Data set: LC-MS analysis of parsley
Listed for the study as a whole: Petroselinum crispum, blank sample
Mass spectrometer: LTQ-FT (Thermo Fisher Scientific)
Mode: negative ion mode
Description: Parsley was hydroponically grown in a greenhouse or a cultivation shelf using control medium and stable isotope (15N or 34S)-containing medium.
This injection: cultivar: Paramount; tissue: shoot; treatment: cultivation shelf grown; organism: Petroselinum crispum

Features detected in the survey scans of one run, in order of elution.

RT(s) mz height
3009 501.1618 3.5e4
3009 999.3373 3.5e4
3009 793.2570 3.0e4
3011 1223.5221 5.5e4
3011 690.9852 3.1e4
3011 552.7899 2.3e4
3013 1165.4791 7.0e4
3013 447.2238 4.2e4
3013 1033.2851 3.0e4
3013 901.2425 2.5e4
3013 597.1828 2.2e4
3015 975.2437 6.9e4
3015 515.1773 4.0e4
3015 1001.4467 3.0e4
3015 1203.3652 2.3e4
3017 631.2823 4.6e4
3017 1107.4349 3.0e4
3017 573.1254 2.8e4
3017 459.1509 2.4e4
3017 957.2312 2.2e4
3021 705.2038 6.1e4
3021 609.1463 2.9e4
3021 761.2297 2.9e4
3021 563.1406 2.2e4
3023 459.1872 4.0e4
3025 489.1977 8.8e4
3025 709.1771 7.1e4
3025 614.1833 2.5e4
3025 1047.4514 2.1e4
3029 607.3336 4.0e4
3029 539.2346 3.8e4
3029 690.9539 2.6e4
3029 627.2508 2.5e4
3029 552.7661 2.3e4
3029 877.3716 2.2e4
3031 917.4607 9.9e4
3031 1143.3801 5.8e4
3031 679.3542 4.4e4
3031 937.4291 2.8e4
3031 913.4300 2.6e4
3033 941.3302 7.6e4
3033 1129.4943 3.8e4
3033 929.4606 3.1e4
3033 421.2079 2.3e4
3035 1041.3472 7.1e4
3035 821.2145 2.9e4
3035 690.9663 2.2e4
3037 569.1877 6.0e4
3037 691.1874 5.5e4
3037 1153.3643 2.8e4
3037 1253.2871 2.7e4
3037 953.3301 2.3e4
3042 605.3182 4.3e4
3042 1183.3743 3.8e4
3042 1283.2954 3.4e4
3042 479.2136 2.5e4
3043 299.0561 1.1e5
3043 647.2717 3.7e4
3043 467.1560 2.9e4
3045 511.1458 3.3e4
3047 577.2141 8.1e4
3047 553.2503 3.8e4
3049 639.2293 6.5e4
3049 761.2294 4.1e4
3051 691.2616 3.0e4
3051 421.2078 3.0e4
3055 1223.3858 1.2e5
3055 816.1989 3.8e4
3055 967.3111 3.3e4
3058 1139.3119 1.1e5
3058 547.2033 4.6e4
3058 1029.3476 3.6e4
3058 699.2500 3.2e4
3060 1227.2706 4.8e4
3060 593.2087 2.8e4
3064 839.3923 4.8e4
3064 1021.2636 3.7e4
3064 593.1510 2.6e4
3066 989.2582 4.7e4
3066 695.2549 4.3e4
3066 1005.2532 3.0e4
3069 971.3420 9.5e4
3069 777.1880 9.1e4
3069 1073.3735 2.8e4
3071 443.1559 3.5e4
3071 719.2917 3.1e4
3073 423.2235 8.9e4
3073 865.3713 4.5e4
3073 397.1503 2.9e4
3073 881.3660 2.7e4
3073 441.1402 2.3e4
3073 486.2193 2.2e4
3074 413.1452 6.2e4
3074 993.2889 4.3e4
3074 849.2462 3.0e4
3074 565.3229 2.4e4
3076 689.3020 5.0e4
3076 767.3707 3.1e4
3079 539.2345 6.7e4
3079 805.3304 6.5e4
